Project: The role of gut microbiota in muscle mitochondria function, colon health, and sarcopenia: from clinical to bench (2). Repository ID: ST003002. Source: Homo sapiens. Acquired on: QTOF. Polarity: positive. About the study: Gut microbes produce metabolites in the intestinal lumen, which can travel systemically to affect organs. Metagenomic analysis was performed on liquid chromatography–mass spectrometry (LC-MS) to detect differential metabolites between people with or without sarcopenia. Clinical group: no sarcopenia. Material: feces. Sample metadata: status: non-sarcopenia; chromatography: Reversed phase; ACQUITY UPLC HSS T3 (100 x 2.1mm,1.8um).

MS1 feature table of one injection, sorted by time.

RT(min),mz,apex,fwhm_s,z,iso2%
0.15,158.964,2.8e2,2,-,-
0.17,130.159,2.9e2,6,-,-
0.21,959.960,2.8e2,8,-,-
0.23,158.963,2.8e2,7,-,-
0.26,130.159,3.0e2,10,-,-
0.47,959.957,2.6e2,3,-,-
0.61,130.160,2.7e2,5,-,-
0.68,188.176,1.0e3,2,-,-
0.68,389.015,9.4e2,1,-,-
0.68,175.119,6.6e2,5,-,-
0.68,185.089,6.0e2,2,-,-
0.69,568.995,9.8e2,2,-,-
0.69,420.965,8.7e2,3,-,-
0.69,169.094,7.2e2,2,-,-
0.70,268.998,1.3e3,2,-,-
0.70,502.967,9.7e2,3,-,-
0.70,186.995,8.1e2,2,-,-
0.70,666.972,5.8e2,2,-,-
0.70,191.076,5.1e2,3,-,-
0.70,431.066,5.0e2,2,-,-
0.70,294.928,3.4e2,2,-,-
0.70,365.038,3.0e2,2,-,-
0.71,458.931,1.2e3,2,-,-
0.71,540.934,1.1e3,2,-,-
0.71,508.985,1.0e3,2,-,-
0.71,202.969,8.0e2,2,-,-
0.71,218.943,7.9e2,2,-,-
0.71,120.966,6.0e2,3,-,-
0.71,207.050,5.9e2,2,-,-
0.71,382.948,4.7e2,2,-,-
0.71,316.919,4.6e2,2,-,-
0.71,518.941,4.3e2,2,-,-
0.71,529.044,3.7e2,2,-,-
0.71,493.012,3.0e2,2,-,-
0.71,616.917,6.9e2,2,-,-
0.71,447.040,6.0e2,2,-,-
0.71,463.016,3.8e2,2,-,-
0.74,112.896,9.7e2,2,-,-
0.76,188.175,1.2e3,2,-,-
0.77,468.097,4.0e2,2,-,-
